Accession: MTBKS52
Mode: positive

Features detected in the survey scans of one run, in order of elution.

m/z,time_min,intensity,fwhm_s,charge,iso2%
559.154,11.50,2.9e1,4,-,-
336.254,11.50,2.2e1,7,-,-
515.321,11.51,1.7e1,3,-,-
354.264,11.52,7.2e1,7,-,-
511.233,11.52,2.3e1,5,-,-
617.241,11.52,1.3e1,5,-,-
488.244,11.53,6.7e1,11,-,-
571.225,11.53,2.9e1,4,-,-
632.192,11.53,2.9e1,5,-,-
560.371,11.53,2.8e1,6,-,-
241.880,11.53,2.7e1,4,-,-
1056.613,11.53,1.4e1,3,-,-
401.274,11.53,1.3e1,2,-,-
505.251,11.53,4.9e1,6,-,-
452.235,11.53,4.8e1,17,-,-
543.294,11.53,3.4e1,4,-,-
334.246,11.53,3.0e1,7,-,-
287.621,11.53,2.8e1,6,-,-
467.116,11.53,1.8e1,5,-,-
580.286,11.54,3.5e1,6,-,-
523.335,11.54,2.9e1,4,-,-
115.964,11.54,2.7e1,16,-,-
993.578,11.54,1.3e1,6,-,-
538.725,11.55,1.4e1,2,-,-
128.950,11.56,3.4e1,9,-,-
620.253,11.56,2.4e1,5,-,-
100.009,11.56,1.7e1,8,-,-
534.193,11.56,1.2e1,5,-,-
145.927,11.56,1.2e1,5,-,-
113.962,11.57,6.6e1,25,-,-
500.267,11.57,3.2e1,9,1,-
288.624,11.57,2.8e1,11,-,-
460.276,11.58,3.0e1,8,-,-
143.955,11.58,2.9e1,5,-,-
507.256,11.58,2.4e1,7,-,-
169.978,11.58,2.2e1,5,-,-
546.340,11.59,5.3e1,5,-,-
632.184,11.59,2.6e1,5,-,-
575.217,11.59,1.1e1,3,-,-
336.254,11.59,2.9e1,5,-,-
111.981,11.59,2.1e1,7,-,-
545.280,11.59,1.8e1,4,-,-
286.116,11.59,1.7e1,6,-,-
165.981,11.60,1.8e1,6,-,-
240.095,11.60,1.4e1,7,-,-
287.620,11.61,3.2e1,6,-,-
412.204,11.61,3.2e1,10,-,-
547.367,11.61,2.0e1,3,-,-
423.262,11.61,1.4e1,6,-,-
540.741,11.61,1.3e1,4,-,-
548.288,11.61,1.3e1,6,-,-
622.246,11.61,1.2e1,5,-,-
543.297,11.62,3.8e1,3,-,-
113.014,11.62,2.2e1,8,-,-
568.220,11.63,6.3e1,13,-,-
597.289,11.63,2.4e1,8,-,-
596.294,11.63,2.3e1,3,-,-
548.305,11.63,2.0e1,7,-,-
545.776,11.63,1.8e1,11,-,-
546.791,11.63,1.5e1,7,-,-
497.300,11.64,3.8e1,4,-,-
453.234,11.64,2.0e1,3,-,-
547.785,11.64,1.2e1,5,-,-
633.191,11.64,5.4e1,14,-,-
560.366,11.64,2.4e1,4,-,-
243.207,11.64,2.3e1,7,-,-
139.984,11.65,3.8e1,9,-,-
637.186,11.65,3.5e1,5,-,-
241.877,11.65,2.9e1,4,-,-
544.271,11.65,2.8e1,6,-,-
243.885,11.66,1.6e1,5,-,-
635.189,11.67,5.3e1,7,-,-
186.959,11.67,4.8e1,5,-,-
110.019,11.67,4.1e1,6,-,-
543.781,11.67,1.6e1,6,-,-
112.960,11.67,1.1e1,6,-,-
240.105,11.67,1.0e1,4,-,-
523.276,11.69,2.3e1,4,-,-
311.018,11.70,1.7e1,5,-,-
544.769,11.70,1.4e1,4,-,-
117.953,11.70,1.3e1,5,-,-
279.226,11.71,6.0e1,6,-,-
157.996,11.71,1.4e1,4,-,-
111.518,11.72,4.6e1,24,-,-
337.265,11.72,2.1e1,4,-,-
262.221,11.72,1.9e1,4,-,-
138.979,11.72,1.2e1,4,-,-
241.886,11.74,3.4e1,5,1,-
478.291,11.74,2.0e1,10,-,-
579.261,11.75,2.3e1,3,-,-
169.977,11.75,1.3e1,6,-,-
570.221,11.75,1.3e1,3,-,-
619.273,11.75,1.2e1,4,-,-
154.964,11.75,2.0e1,4,-,-
1103.551,11.75,2.0e1,4,-,-
186.960,11.76,5.2e1,4,-,-
115.966,11.76,2.9e1,6,-,-
165.980,11.77,2.4e1,7,-,-
1103.787,11.77,2.3e1,6,-,-
157.078,11.77,1.7e1,5,-,-
124.953,11.77,1.1e1,3,-,-
130.964,11.78,2.9e1,17,-,-
140.991,11.78,2.6e1,12,-,-
1104.041,11.79,1.6e1,11,-,-
137.969,11.79,1.5e1,6,-,-
139.987,11.80,6.0e1,13,-,-
223.982,11.80,1.6e1,6,-,-
126.962,11.81,1.1e1,5,-,-
489.250,11.81,3.8e1,4,-,-
112.515,11.81,2.4e1,14,-,-
128.951,11.82,4.4e1,42,-,-
241.886,11.82,3.7e1,4,-,-
1103.286,11.82,1.5e1,4,-,-
186.957,11.83,5.8e1,6,-,-
101.068,11.83,1.4e1,11,-,-
157.082,11.84,1.7e1,17,-,-
112.958,11.84,1.4e1,5,-,-
258.882,11.84,1.3e1,4,-,-
182.962,11.85,3.5e1,3,-,-
507.267,11.85,3.4e1,4,-,-
165.985,11.85,2.2e1,5,-,-
279.227,11.86,4.2e1,9,-,-
454.286,11.86,2.9e1,6,-,-
523.265,11.87,2.8e1,5,-,-
144.978,11.88,1.6e1,8,-,-
508.275,11.88,1.5e1,5,-,-
159.967,11.88,1.1e1,4,-,-
497.335,11.89,2.7e1,6,-,-
165.981,11.89,1.7e1,4,-,-
1104.300,11.90,1.0e1,3,-,-
113.963,11.91,6.1e1,22,-,-
115.963,11.91,3.6e1,16,-,-
529.247,11.91,3.1e1,14,-,-
1103.050,11.91,1.2e1,3,-,-
489.250,11.92,5.9e1,4,-,-
111.516,11.92,3.6e1,6,-,-
130.965,11.92,2.8e1,12,-,-
572.438,11.92,1.0e1,4,-,-
242.886,11.94,1.1e1,4,-,-
484.384,11.95,3.9e1,5,-,-
140.951,11.95,2.5e1,8,-,-
112.958,11.95,1.3e1,5,-,-
530.241,11.95,1.2e1,5,-,-
159.962,11.95,1.1e1,7,-,-
507.258,11.97,4.3e1,7,-,-
485.379,11.97,1.4e1,4,-,-
314.233,11.98,1.7e1,9,-,-
125.967,11.98,1.3e1,4,-,-
165.984,11.99,2.2e1,4,-,-
677.365,11.99,1.2e1,4,-,-
402.291,12.00,3.8e1,4,-,-
572.422,12.01,1.2e1,3,-,-
186.963,12.02,4.5e1,3,-,-
484.379,12.02,4.1e1,7,-,-
498.395,12.02,2.8e1,5,-,-
533.352,12.02,2.7e1,5,-,-
223.988,12.02,2.0e1,12,-,-
145.950,12.02,1.9e1,2,-,-
241.880,12.03,3.9e1,13,-,-
165.980,12.03,2.8e1,6,-,-
101.071,12.03,1.3e1,6,-,-
396.327,12.04,4.3e1,8,1,-
528.390,12.04,2.6e1,5,-,-
178.988,12.04,1.2e1,4,-,-
143.960,12.06,4.5e1,9,-,-
579.289,12.06,3.5e1,3,-,-
489.328,12.07,4.1e1,6,-,-
291.252,12.07,3.1e1,7,-,-
159.969,12.07,1.1e1,5,-,-
415.304,12.08,5.0e1,7,-,-
349.282,12.08,2.0e1,4,-,-
580.279,12.08,1.2e1,4,-,-
140.952,12.08,2.9e1,6,-,-
459.309,12.08,2.5e1,5,-,-
139.986,12.09,5.2e1,2,-,-
379.300,12.09,4.8e1,11,-,-
366.314,12.09,3.6e1,11,-,-
213.888,12.09,1.1e1,5,-,-
352.296,12.09,1.1e1,4,-,-
440.353,12.10,4.9e1,5,-,-
241.883,12.10,3.5e1,3,-,-
111.982,12.10,2.1e1,5,-,-
100.010,12.10,1.8e1,25,-,-
140.992,12.11,3.1e1,20,-,-
277.185,12.12,1.8e1,3,-,-
182.961,12.13,4.7e1,3,-,-
145.953,12.13,2.3e1,5,-,-
156.987,12.13,1.1e1,8,-,-
184.982,12.13,4.7e1,18,-,-
125.966,12.13,1.6e1,5,-,-
169.976,12.13,1.2e1,3,-,-
113.013,12.14,2.5e1,25,-,-
117.953,12.14,1.6e1,4,-,-
415.298,12.15,4.8e1,7,-,-
114.013,12.15,1.0e1,13,-,-
139.985,12.16,6.8e1,7,-,-
358.262,12.16,3.4e1,4,-,-
112.959,12.16,1.8e1,11,-,-
153.963,12.16,1.3e1,5,-,-
113.962,12.17,5.7e1,61,-,-
371.275,12.17,4.5e1,15,-,-
112.515,12.18,2.8e1,22,-,-
140.957,12.18,2.6e1,6,-,-
101.504,12.18,1.3e1,6,-,-
493.299,12.20,1.1e1,5,-,-
283.221,12.21,1.6e1,7,-,-
405.251,12.21,1.5e1,5,-,-
137.962,12.21,1.2e1,4,-,-
579.283,12.22,6.0e1,11,1,-
143.958,12.22,5.3e1,12,-,-
124.956,12.22,1.1e1,6,-,-
518.308,12.24,2.8e1,9,-,-
619.273,12.24,1.9e1,3,-,-
125.961,12.24,1.6e1,3,-,-
223.982,12.25,2.5e1,4,-,-
113.015,12.26,2.3e1,13,-,-
154.986,12.26,2.1e1,3,-,-
493.321,12.26,1.2e1,5,-,-
158.960,12.28,6.9e1,19,-,-
241.881,12.28,3.9e1,7,-,-
100.007,12.28,1.4e1,4,-,-
522.350,12.30,6.1e1,8,-,-
598.244,12.30,1.2e1,4,-,-
523.339,12.30,2.0e1,7,-,-
144.975,12.30,1.4e1,10,-,-
459.324,12.31,1.2e1,3,-,-
101.068,12.32,1.9e1,5,-,-
112.513,12.33,2.6e1,5,-,-
172.970,12.33,1.2e1,3,-,-
154.962,12.34,2.3e1,5,-,-
143.066,12.34,1.2e1,3,-,-
184.983,12.35,5.4e1,12,-,-
117.957,12.35,1.8e1,15,-,-
125.967,12.35,1.5e1,3,-,-
139.987,12.35,6.1e1,6,-,-
415.298,12.35,1.6e1,5,-,-
258.894,12.36,1.4e1,2,-,-
433.219,12.37,1.0e1,5,-,-
182.964,12.38,5.2e1,9,-,-
141.984,12.38,3.1e1,8,-,-
113.012,12.38,2.5e1,21,-,-
165.984,12.41,2.8e1,11,1,-
138.965,12.41,1.2e1,4,-,-
357.251,12.41,1.0e1,3,-,-
115.963,12.43,3.5e1,9,-,-
137.961,12.44,1.3e1,7,-,-
139.985,12.45,6.5e1,14,-,-
111.978,12.45,1.8e1,5,-,-
157.080,12.45,1.6e1,3,-,-
245.880,12.45,1.1e1,4,-,-
282.905,12.46,1.4e1,4,-,-
241.879,12.46,3.7e1,8,-,-
101.069,12.46,1.8e1,14,-,-
481.305,12.46,1.0e1,4,-,-
145.948,12.47,2.6e1,3,-,-
159.962,12.47,1.0e1,6,-,-
101.503,12.50,1.2e1,7,-,-
195.992,12.51,1.1e1,7,-,-
186.965,12.52,5.1e1,3,-,-
223.987,12.52,3.2e1,14,-,-
100.010,12.52,2.1e1,18,-,-
539.298,12.53,2.1e1,3,-,-
142.988,12.54,2.1e1,6,-,-
140.993,12.55,4.1e1,19,-,-
144.983,12.56,1.7e1,5,-,-
178.987,12.56,1.2e1,5,-,-
184.985,12.59,4.9e1,8,-,-
517.358,12.59,2.4e1,8,-,-
130.966,12.59,2.4e1,5,-,-
125.959,12.60,1.6e1,7,-,-
111.515,12.61,4.6e1,5,-,-
141.957,12.62,6.9e1,11,-,-
165.980,12.62,2.8e1,7,-,-
473.345,12.63,3.2e1,7,1,-
113.012,12.63,2.7e1,10,-,-
184.981,12.64,5.8e1,22,-,-
149.022,12.64,2.6e1,11,-,-
112.514,12.65,3.2e1,10,-,-
143.959,12.66,6.5e1,29,-,-
140.949,12.66,2.5e1,4,-,-
101.072,12.67,1.9e1,3,-,-
158.960,12.68,6.8e1,18,-,-
301.138,12.68,2.6e1,5,-,-
138.970,12.68,1.7e1,5,-,-
256.901,12.68,1.3e1,5,-,-
111.973,12.68,1.6e1,7,-,-
195.988,12.68,1.3e1,5,-,-
561.395,12.68,1.3e1,5,-,-
117.963,12.68,1.1e1,4,-,-
429.311,12.69,5.0e1,4,-,-
125.969,12.69,2.2e1,4,-,-
101.505,12.69,1.1e1,12,-,-
115.962,12.70,3.6e1,31,-,-
512.403,12.71,1.3e1,6,-,-
110.016,12.72,4.2e1,50,-,-
140.996,12.73,3.5e1,6,-,-
140.991,12.74,3.4e1,5,-,-
517.367,12.74,1.9e1,4,-,-
130.965,12.74,1.7e1,7,-,-
157.998,12.74,1.2e1,7,-,-
124.952,12.76,1.6e1,4,-,-
112.960,12.76,1.3e1,4,-,-
429.311,12.78,6.2e1,13,-,-
157.080,12.79,1.5e1,12,-,-
125.965,12.79,2.1e1,6,-,-
126.968,12.79,1.1e1,5,-,-
517.372,12.80,1.7e1,3,-,-
100.006,12.80,1.2e1,5,-,-
223.983,12.82,3.3e1,17,-,-
137.968,12.82,1.8e1,4,-,-
101.007,12.82,1.1e1,4,-,-
165.982,12.83,3.1e1,7,-,-
531.249,12.84,1.7e1,6,-,-
182.964,12.85,5.7e1,7,-,-
243.882,12.85,3.1e1,31,-,-
112.960,12.85,1.4e1,4,-,-
429.318,12.86,4.5e1,5,-,-
157.084,12.86,1.5e1,6,-,-
130.965,12.87,1.8e1,4,-,-
108.960,12.88,1.4e1,11,-,-
111.981,12.88,1.3e1,4,-,-
178.992,12.90,1.6e1,4,-,-
509.285,12.90,1.6e1,6,-,-
430.327,12.90,1.4e1,4,-,-
156.985,12.90,1.4e1,5,-,-
338.280,12.90,1.2e1,4,-,-
101.070,12.92,1.5e1,9,-,-
471.251,12.92,1.0e1,4,-,-
337.266,12.93,6.1e1,10,-,-
241.879,12.93,4.3e1,16,-,-
385.291,12.93,4.1e1,19,-,-
101.503,12.93,1.2e1,7,-,-
137.963,12.94,1.8e1,5,-,-
284.909,12.95,1.4e1,5,-,-
128.952,12.96,2.4e1,6,-,-
337.264,12.96,6.6e1,4,-,-
154.969,12.96,3.4e1,10,-,-
113.011,12.96,3.4e1,28,-,-
145.951,12.98,2.7e1,9,-,-
112.964,13.00,1.7e1,3,-,-
125.962,13.00,1.6e1,6,-,-
158.963,13.01,4.1e1,9,-,-
223.985,13.01,3.5e1,7,-,-
182.958,13.02,5.7e1,8,-,-
130.964,13.02,1.5e1,7,-,-
241.883,13.03,3.6e1,7,-,-
128.947,13.03,2.6e1,6,-,-
100.009,13.03,2.3e1,24,-,-
186.965,13.04,5.0e1,6,-,-
142.988,13.06,2.2e1,10,-,-
101.507,13.10,1.1e1,7,-,-
243.879,13.11,3.1e1,6,-,-
140.945,13.11,2.3e1,3,-,-
138.966,13.12,2.0e1,5,-,-
128.951,13.13,1.6e1,8,-,-
159.966,13.13,1.3e1,5,-,-
151.978,13.13,1.1e1,6,-,-
101.067,13.14,1.7e1,11,-,-
140.994,13.16,3.8e1,13,-,-
284.905,13.16,1.6e1,5,-,-
110.017,13.18,3.1e1,4,-,-
182.963,13.18,5.8e1,14,-,-
141.955,13.22,5.3e1,5,-,-
113.960,13.22,3.9e1,7,-,-
145.953,13.22,2.7e1,5,-,-
137.960,13.22,1.8e1,5,-,-
111.518,13.23,4.9e1,79,-,-
341.258,13.23,2.4e1,7,-,-
117.958,13.23,1.8e1,19,-,-
144.985,13.23,1.4e1,9,-,-
241.881,13.23,3.7e1,3,-,-
157.082,13.24,2.1e1,7,-,-
112.964,13.24,1.3e1,7,-,-
531.368,13.25,2.3e1,6,-,-
101.504,13.26,1.2e1,16,-,-
158.959,13.27,4.4e1,16,-,-
140.995,13.27,3.8e1,4,-,-
108.956,13.27,1.2e1,4,-,-
314.905,13.28,1.0e1,5,-,-
115.963,13.30,3.7e1,28,-,-
101.069,13.30,1.9e1,5,-,-
140.991,13.31,4.1e1,6,-,-
313.898,13.31,1.6e1,10,-,-
108.018,13.31,1.3e1,3,-,-
137.964,13.32,2.2e1,5,-,-
509.269,13.33,1.4e1,2,-,-
491.275,13.34,2.5e1,4,-,-
145.956,13.34,2.3e1,6,-,-
284.913,13.34,1.6e1,5,-,-
195.993,13.34,1.4e1,9,-,-
531.380,13.34,2.1e1,4,-,-
142.990,13.34,2.0e1,6,-,-
156.990,13.35,1.2e1,7,-,-
111.517,13.36,4.3e1,7,-,-
353.269,13.36,2.0e1,8,-,-
115.966,13.38,2.8e1,5,-,-
138.968,13.38,1.9e1,6,-,-
183.958,13.39,1.6e1,5,-,-
125.962,13.39,1.5e1,3,-,-
113.964,13.39,3.6e1,13,-,-
